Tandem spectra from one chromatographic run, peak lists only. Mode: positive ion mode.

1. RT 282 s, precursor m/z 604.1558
506.1863|100.0
488.1784|74.7
507.1956|47.7
524.1928|37.5
504.1586|36.0
199.9826|33.7
163.1385|28.7
181.9732|28.1
307.2010|27.4
438.1198|27.4

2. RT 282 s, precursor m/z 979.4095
450.2301|100.0
451.2341|31.3
325.2157|11.4
126.0153|7.6
452.2224|7.5
472.2076|7.4
899.4598|7.1
530.1829|6.5
377.8571|5.8
177.1507|5.3

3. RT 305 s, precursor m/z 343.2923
240.2265|100.0
183.1666|29.0
241.2321|27.9
95.0712|25.8
109.0875|14.3
226.2106|14.3
182.9015|14.0
246.9984|11.0
96.0780|10.6
247.0641|9.9

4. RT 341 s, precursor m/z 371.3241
268.2590|100.0
155.0547|32.9
98.9738|13.9
269.2590|13.9
175.1062|13.6
109.0936|13.4
124.9873|12.9
132.0842|12.2
270.2762|12.2
141.0577|12.0

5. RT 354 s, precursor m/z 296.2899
282.2736|100.0
137.0516|15.1
180.9549|14.9
238.0950|14.9
229.0990|13.7
91.0420|13.3
157.0789|13.0
78.0255|12.1
107.0703|10.1
151.9098|9.6

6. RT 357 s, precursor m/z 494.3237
184.0650|100.0
104.0963|25.4
124.9900|19.0
494.3251|15.1
337.1098|13.0
86.0824|12.2
183.2379|11.5
166.0586|10.7
62.9737|10.5
155.9448|10.5

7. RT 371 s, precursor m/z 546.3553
184.0656|100.0
546.3553|20.6
86.0816|18.8
431.2460|17.2
372.8668|13.0
242.2758|11.2
104.0960|10.8
125.0809|10.8
140.0421|10.8
363.2906|10.6

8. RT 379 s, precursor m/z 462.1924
365.2060|100.0
343.2265|42.4
366.2110|31.2
347.1956|19.9
199.0656|19.1
186.0553|18.0
185.0488|17.8
335.1929|16.9
175.1380|13.9
188.0754|13.9

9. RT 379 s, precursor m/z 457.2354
343.2252|100.0
344.2302|19.6
177.1551|16.1
163.1400|13.9
325.2152|13.2
175.0692|11.8
201.0842|10.9
229.1135|8.2
267.0309|8.2
227.0995|7.8

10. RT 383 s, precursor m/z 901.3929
365.2063|100.0
445.1643|45.8
343.2229|31.3
446.1679|24.9
462.1890|22.7
344.2266|22.4
177.1578|20.7
366.2101|17.8
467.1490|17.0
427.1540|16.9

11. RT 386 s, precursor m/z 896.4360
343.2253|100.0
344.2227|60.9
423.1816|46.2
163.1376|32.8
325.2047|32.8
440.2116|24.8
365.2061|23.8
424.1897|22.0
457.2451|22.0
405.1664|21.2

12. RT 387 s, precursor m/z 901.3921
365.2068|100.0
445.1625|49.5
366.2114|31.5
343.2239|30.3
467.1443|27.0
462.1949|23.2
347.1880|22.9
344.2322|14.3
427.1522|13.7
785.3439|12.6

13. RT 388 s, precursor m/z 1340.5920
462.1916|100.0
365.2027|62.9
463.1882|33.8
464.1850|32.9
457.2375|30.2
445.1728|27.4
847.2876|27.0
444.1836|24.6
804.4197|23.6
343.2220|23.2

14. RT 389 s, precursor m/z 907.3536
467.1456|100.0
468.1458|36.4
365.2023|17.7
427.1494|12.2
485.1609|10.8
445.1605|10.7
486.1504|10.5
449.1398|10.3
366.2108|9.5
905.2725|9.3

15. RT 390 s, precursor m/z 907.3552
467.1471|100.0
468.1488|14.4
366.2083|10.3
449.1378|9.8
184.0632|9.3
508.1783|8.0
469.1475|7.4
446.1712|5.7
485.1489|5.7
905.2727|5.5

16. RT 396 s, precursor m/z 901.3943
365.2050|100.0
467.1459|48.7
462.1944|25.9
445.1673|20.7
344.2258|20.6
343.2250|19.3
366.2098|18.9
163.1369|14.5
485.1663|11.4
446.1685|10.6

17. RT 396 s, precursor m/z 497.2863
325.2687|100.0
326.2729|42.9
173.0121|24.1
399.1758|22.1
397.1671|14.8
98.9748|13.3
415.1701|13.3
326.3316|11.9
214.0365|10.8
240.9899|10.5

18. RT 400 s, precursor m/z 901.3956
365.2075|100.0
467.1456|52.8
445.1652|49.7
343.2259|33.5
366.2082|30.2
344.2245|24.0
462.1866|17.8
427.1553|17.3
463.1988|15.9
446.1716|14.9

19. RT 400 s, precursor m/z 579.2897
301.1388|100.0
184.0675|23.0
303.1374|22.8
302.1399|20.9
365.2059|19.9
546.0492|16.8
149.1219|16.6
231.1282|15.8
304.9502|14.9
283.2383|13.9

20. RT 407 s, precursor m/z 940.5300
518.3548|100.0
496.3771|39.3
184.0700|28.0
519.3610|22.3
497.3758|14.9
520.3576|14.4
599.2208|14.0
104.0937|13.6
522.3983|13.0
434.0355|12.5

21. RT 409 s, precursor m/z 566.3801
184.0667|100.0
124.9895|26.5
185.0665|19.5
391.1918|16.7
86.0805|15.2
336.7919|13.5
256.0936|13.0
194.0044|12.8
237.1263|12.4
120.0670|11.8

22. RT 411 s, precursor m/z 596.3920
184.0666|100.0
433.2691|50.9
187.0733|32.0
184.1133|21.6
185.0725|19.8
249.1461|19.8
433.3112|19.2
99.0312|18.9
265.0010|18.9
216.0743|18.6

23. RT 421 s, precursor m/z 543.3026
485.3452|100.0
486.3476|23.4
198.9684|11.6
184.0676|11.2
301.2545|7.9
287.0925|7.7
371.2255|6.9
111.1089|6.6
402.1989|6.5
160.8133|6.3

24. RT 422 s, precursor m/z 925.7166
922.0082|100.0
923.0154|52.2
313.3080|21.6
485.3430|20.6
184.0647|18.8
486.3444|18.8
189.0651|14.1
463.3652|11.9
924.0223|11.6
207.0812|10.7

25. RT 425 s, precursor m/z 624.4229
184.0670|100.0
337.1053|19.9
193.0865|13.9
372.0071|13.9
211.0979|11.7
223.0613|11.7
438.3328|11.5
86.0843|11.3
356.8553|11.3
439.2072|11.3

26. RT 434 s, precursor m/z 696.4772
184.0659|100.0
337.0992|24.1
646.4525|23.5
164.9117|22.0
86.0806|20.5
461.2567|18.8
70.0143|17.9
384.1667|17.6
309.1688|17.3
338.1069|17.3

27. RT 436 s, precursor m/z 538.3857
184.0652|100.0
124.9869|29.0
538.3782|21.4
104.0953|16.3
295.1888|12.3
105.1025|12.0
162.0940|11.8
166.0562|11.6
423.3395|11.6
111.1047|11.0

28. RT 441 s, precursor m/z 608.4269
184.0664|100.0
124.9874|18.0
470.2225|14.9
401.2663|11.8
109.0916|11.5
273.2260|11.5
164.9129|11.1
406.1750|10.4
244.0859|10.2
309.2701|9.5

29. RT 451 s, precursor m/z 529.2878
198.9692|100.0
437.2402|71.8
438.2433|15.5
159.1086|15.3
529.2872|13.6
44.9830|12.9
391.7548|12.3
142.9412|12.2
231.1617|12.2
104.9924|12.0

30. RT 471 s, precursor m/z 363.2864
179.1356|100.0
109.0526|12.5
123.0708|12.1
180.1372|10.7
123.0949|8.7
363.2822|8.2
105.0188|8.1
136.0780|7.8
145.1001|7.8
109.0853|7.5

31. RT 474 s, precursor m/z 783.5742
403.2793|100.0
385.2698|18.0
404.2824|17.6
184.0668|15.8
208.0618|7.8
256.8104|7.5
282.8275|6.4
402.2427|6.4
198.8514|6.2
354.2690|6.2

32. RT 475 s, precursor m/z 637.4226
637.4203|100.0
295.1662|25.5
559.2821|18.0
264.1343|15.5
157.1535|14.2
296.1658|14.2
341.1986|14.0
560.2354|13.3
82.9333|13.1
411.2543|13.1

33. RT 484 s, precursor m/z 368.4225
368.4247|100.0
124.0822|14.5
137.0840|11.6
231.1011|11.4
325.1298|10.3
329.1350|10.3
213.1040|9.9
254.1379|9.9
111.0543|9.6
123.1053|9.6

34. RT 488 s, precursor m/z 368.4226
368.4236|100.0
137.1238|12.5
232.0816|11.5
204.0498|11.3
216.1740|10.8
114.0791|10.1
221.1063|9.1
324.3207|9.1
366.4460|9.1
209.1156|8.7

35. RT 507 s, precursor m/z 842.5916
184.0663|100.0
86.0843|15.0
105.0352|13.3
131.0993|11.9
131.0764|11.6
244.0922|10.9
430.7003|10.7
640.9185|10.5
476.2855|10.0
592.5881|9.7

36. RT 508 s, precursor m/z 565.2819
565.2827|100.0
505.2545|18.1
282.2749|17.7
278.9097|15.6
536.2885|13.6
379.1651|13.2
503.3261|12.6
534.2511|12.6
142.9270|12.0
353.2372|12.0

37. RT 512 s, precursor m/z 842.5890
184.0668|100.0
842.5922|16.0
124.9941|13.8
127.1347|12.9
479.2707|12.3
185.0683|12.0
349.1802|12.0
434.6907|12.0
521.7752|12.0
186.0770|11.8

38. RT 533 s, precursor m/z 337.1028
256.2599|100.0
257.2609|32.2
124.0736|17.9
296.1454|16.1
184.8805|15.9
109.0980|11.5
80.9306|10.3
147.0828|10.2
255.1187|9.7
95.0714|9.6

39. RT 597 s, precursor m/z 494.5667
494.5663|100.0
242.2809|6.2
270.3102|3.1
184.8833|2.5
198.9902|2.4
85.0917|2.3
180.0231|2.2
271.3123|2.2
273.1404|2.1
328.2349|2.1

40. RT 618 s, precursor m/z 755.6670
488.6534|100.0
432.6923|94.4
430.6922|65.0
486.6548|61.7
490.6537|47.3
256.8195|43.5
434.6885|35.9
254.8227|27.8
485.6978|27.1
376.7296|23.8

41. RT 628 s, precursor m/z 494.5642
494.5660|100.0
140.8949|21.6
89.0498|16.9
85.0892|16.5
126.0655|15.7
184.8824|13.3
200.8502|13.1
240.2500|12.7
192.0740|12.5
437.2180|12.1

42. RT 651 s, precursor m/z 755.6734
490.6534|100.0
488.6553|83.9
432.6965|58.3
254.8217|32.0
430.6962|29.9
434.6940|28.0
486.6606|26.1
258.8170|25.7
753.6094|23.4
436.6903|22.0

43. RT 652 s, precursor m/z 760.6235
490.6551|100.0
432.6901|52.5
550.6095|52.0
548.6130|50.3
488.6539|39.3
430.6976|32.7
254.8191|31.3
316.7762|28.0
256.8168|24.9
546.6161|21.6

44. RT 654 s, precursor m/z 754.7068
432.6922|100.0
488.6522|83.2
430.6925|72.0
486.6671|63.7
490.6540|59.7
434.6890|56.9
374.7367|45.0
372.7357|43.4
256.8136|29.6
428.6985|26.8

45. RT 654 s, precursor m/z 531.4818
531.4868|100.0
168.0315|24.3
155.0718|22.8
142.9313|20.7
262.2120|20.1
485.3419|19.8
297.1276|19.5
288.0424|17.4
105.0635|17.1
138.8984|16.8

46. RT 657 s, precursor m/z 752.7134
430.6954|100.0
374.7329|83.3
488.6530|64.2
432.6943|55.2
486.6563|37.4
434.6920|30.9
490.6546|26.8
483.6952|25.8
428.7066|24.7
372.7380|23.7

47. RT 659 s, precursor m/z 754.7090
430.6967|100.0
432.6927|99.1
434.6916|96.5
488.6525|86.4
372.7373|51.2
370.7448|41.3
485.6960|39.9
492.6515|38.2
376.7326|31.8
374.7324|28.0

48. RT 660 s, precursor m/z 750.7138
430.6963|100.0
432.6964|74.4
428.6991|55.8
372.7437|49.2
486.6528|34.1
427.7386|33.6
374.7336|33.4
258.8124|30.1
483.6978|29.4
434.6891|27.5

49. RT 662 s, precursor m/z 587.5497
587.5486|100.0
459.3253|22.7
147.0029|17.4
233.0199|17.2
280.1328|17.2
406.2717|16.4
191.0260|15.5
370.1885|15.0
386.1959|15.0
377.2015|14.7

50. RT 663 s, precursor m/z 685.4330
685.4312|100.0
196.8570|9.9
293.1290|8.4
175.0220|7.2
337.0986|6.9
327.9352|6.8
177.1032|6.5
682.3492|6.4
220.9374|6.1
222.8830|6.0

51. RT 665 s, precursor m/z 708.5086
607.3853|100.0
663.4515|66.7
495.2629|60.0
552.3293|55.8
608.3955|54.7
551.3255|54.2
664.4579|43.3
553.3368|26.9
496.2599|25.8
164.9097|22.9

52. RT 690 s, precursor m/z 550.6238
550.6251|100.0
357.2042|15.4
365.1945|15.1
288.2317|14.9
229.2312|14.7
190.1063|14.5
255.2387|14.0
140.8948|13.4
157.9995|13.4
437.2510|13.4

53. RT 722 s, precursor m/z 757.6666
490.6555|100.0
432.6957|31.1
430.6948|25.7
546.6136|24.5
256.8188|20.7
196.8621|18.7
434.6947|18.7
370.7451|17.6
436.6852|17.1
488.6539|16.6

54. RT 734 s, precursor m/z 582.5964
282.2767|100.0
299.3044|72.9
281.2924|25.2
310.3078|17.9
579.4985|14.4
300.3065|12.6
231.1140|11.8
256.8174|11.5
191.0868|11.3
215.9933|11.1

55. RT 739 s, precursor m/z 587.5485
587.5463|100.0
266.8426|21.5
256.8176|20.4
254.8153|19.8
459.2783|14.9
167.0285|14.7
254.0432|14.5
235.0162|14.3
150.9998|14.1
90.9605|13.8

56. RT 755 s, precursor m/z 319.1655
201.0257|100.0
278.1370|98.6
257.8727|89.1
262.1133|87.7
238.1176|86.3
248.0779|79.5
279.1273|79.5
199.1136|76.7
236.0324|75.4
197.0907|74.0

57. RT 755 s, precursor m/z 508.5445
508.5431|100.0
340.3470|12.6
250.1456|11.4
152.1135|11.2
426.2037|11.2
179.0589|10.7
190.0602|10.6
278.9067|10.6
106.9080|10.4
208.8878|9.7

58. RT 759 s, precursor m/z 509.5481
509.5491|100.0
284.2939|42.8
256.2624|29.2
207.1019|19.9
436.1915|19.3
198.8606|19.0
251.1298|19.0
80.9348|18.4
226.9494|18.4
111.0710|18.1

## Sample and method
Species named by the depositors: Porites
Mass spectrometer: maXis
Study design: Metabolomics of coral and algal interface samples, with Porites coral listed as the organism. Blanks and pooled QC runs are included.
Run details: method: maXis QTOF
Project: Coral Interface Metabolomics
Tags: Coral
Repository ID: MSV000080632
